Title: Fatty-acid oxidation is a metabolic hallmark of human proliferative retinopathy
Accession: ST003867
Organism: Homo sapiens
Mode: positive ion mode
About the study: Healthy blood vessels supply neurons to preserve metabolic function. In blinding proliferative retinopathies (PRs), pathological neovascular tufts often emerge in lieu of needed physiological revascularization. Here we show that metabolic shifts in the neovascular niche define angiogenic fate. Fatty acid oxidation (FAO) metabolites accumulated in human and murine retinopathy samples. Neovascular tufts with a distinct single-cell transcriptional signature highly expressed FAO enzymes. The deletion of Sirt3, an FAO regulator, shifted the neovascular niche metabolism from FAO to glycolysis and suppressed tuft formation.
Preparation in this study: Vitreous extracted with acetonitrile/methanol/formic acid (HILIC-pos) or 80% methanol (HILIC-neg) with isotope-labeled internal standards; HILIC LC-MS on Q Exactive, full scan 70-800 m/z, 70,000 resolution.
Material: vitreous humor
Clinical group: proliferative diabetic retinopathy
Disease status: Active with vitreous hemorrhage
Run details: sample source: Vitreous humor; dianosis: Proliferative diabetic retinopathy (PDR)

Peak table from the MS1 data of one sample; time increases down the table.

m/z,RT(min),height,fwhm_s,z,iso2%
248.059,4.49,4.2e5,8,1,-
169.061,4.49,2.7e5,7,-,-
121.072,4.49,2.0e5,6,-,-
368.425,4.49,1.9e5,9,1,-
187.071,4.49,1.7e5,7,-,-
655.316,4.49,1.1e5,3,1,-
332.331,4.50,6.9e5,14,1,-
262.180,4.50,6.3e5,16,1,-
550.628,4.50,5.2e5,9,1,11
186.222,4.50,4.6e5,12,1,-
304.300,4.50,3.7e5,13,1,-
148.060,4.50,3.0e5,9,-,-
220.081,4.50,3.0e5,8,-,-
162.112,4.50,2.2e5,16,-,-
230.248,4.50,2.1e5,12,-,-
326.378,4.50,1.9e5,12,-,-
376.267,4.50,1.8e5,8,1,-
274.122,4.50,1.6e5,7,-,-
206.190,4.50,1.5e5,4,-,-
270.315,4.50,1.4e5,9,-,-
320.204,4.50,1.4e5,12,1,-
111.020,4.51,2.3e5,8,-,-
360.362,4.51,1.7e5,13,-,-
131.930,4.51,1.7e5,9,-,-
109.028,4.51,1.5e5,15,-,-
522.597,4.51,1.4e5,8,1,-
144.938,4.51,1.3e5,6,-,-
185.965,4.51,1.2e5,6,-,-
174.957,4.51,1.1e5,9,-,-
244.957,4.51,9.7e4,7,-,-
172.956,4.52,6.4e5,8,-,-
251.047,4.52,3.5e5,3,-,-
154.990,4.52,2.1e5,8,-,-
174.953,4.52,2.0e5,8,-,-
213.959,4.52,1.4e5,7,-,-
213.983,4.52,9.3e4,8,-,-
110.020,4.52,1.3e6,8,-,-
98.512,4.52,9.4e5,8,-,-
226.038,4.52,3.8e5,2,-,-
271.146,4.52,2.7e5,3,-,-
208.027,4.52,2.7e5,2,-,-
185.092,4.52,2.4e5,7,-,-
212.059,4.52,2.3e5,2,-,-
113.964,4.52,2.3e5,8,-,-
229.881,4.52,2.2e5,3,-,-
246.908,4.52,2.1e5,3,-,-
214.038,4.52,1.9e5,2,-,-
227.884,4.52,1.7e5,3,-,-
199.168,4.52,1.6e5,5,-,-
238.038,4.52,1.4e5,2,-,-
244.911,4.52,1.4e5,3,-,-
318.118,4.52,1.3e5,3,-,-
110.522,4.52,1.3e5,6,-,-
89.507,4.52,1.3e5,8,-,-
231.878,4.52,1.3e5,2,-,-
287.141,4.52,1.2e5,2,-,-
385.274,4.52,1.2e5,3,-,-
184.985,4.52,1.1e5,10,-,-
339.289,4.52,1.0e5,3,-,-
248.905,4.52,9.9e4,2,-,-
262.978,4.52,9.4e4,2,-,-
190.071,4.53,1.4e6,7,1,-
172.060,4.53,6.5e5,7,-,-
199.082,4.53,2.4e5,6,-,-
214.084,4.53,1.7e5,5,-,-
311.968,4.53,1.5e5,3,-,-
193.959,4.53,1.5e5,7,-,-
242.126,4.53,1.5e5,6,-,-
163.060,4.53,1.4e5,15,-,-
210.097,4.53,1.4e5,3,-,-
245.173,4.53,1.3e5,6,-,-
169.049,4.53,1.2e5,5,-,-
282.279,4.53,1.2e5,3,-,-
171.088,4.53,1.2e5,6,-,-
142.061,4.54,1.1e6,3,1,-
271.165,4.54,8.5e5,5,1,-
273.168,4.54,6.8e5,5,1,-
191.962,4.54,4.5e5,6,-,-
141.959,4.54,3.2e5,8,-,-
265.998,4.54,1.7e5,4,-,-
151.168,4.54,1.4e5,8,-,-
159.076,4.54,1.3e5,5,-,-
223.081,4.54,9.9e4,4,-,-
201.991,4.55,4.8e5,3,-,-
160.964,4.55,3.3e5,4,-,-
77.039,4.55,1.2e5,5,-,-
150.936,4.55,1.2e5,7,-,-
242.994,4.55,9.7e4,5,-,-
225.168,4.56,2.3e5,8,-,-
212.053,4.58,5.3e5,5,1,-
293.147,4.58,1.4e5,4,-,-
129.066,4.59,8.1e5,3,-,-
415.211,4.59,1.1e5,3,-,-
84.044,4.60,4.6e5,3,-,-
123.080,4.60,3.6e5,3,-,-
119.068,4.60,2.5e5,63,-,-
129.066,4.61,1.2e6,2,-,-
214.095,4.61,3.3e5,70,-,-
182.962,4.61,2.5e5,51,-,-
215.087,4.61,1.3e5,10,-,-
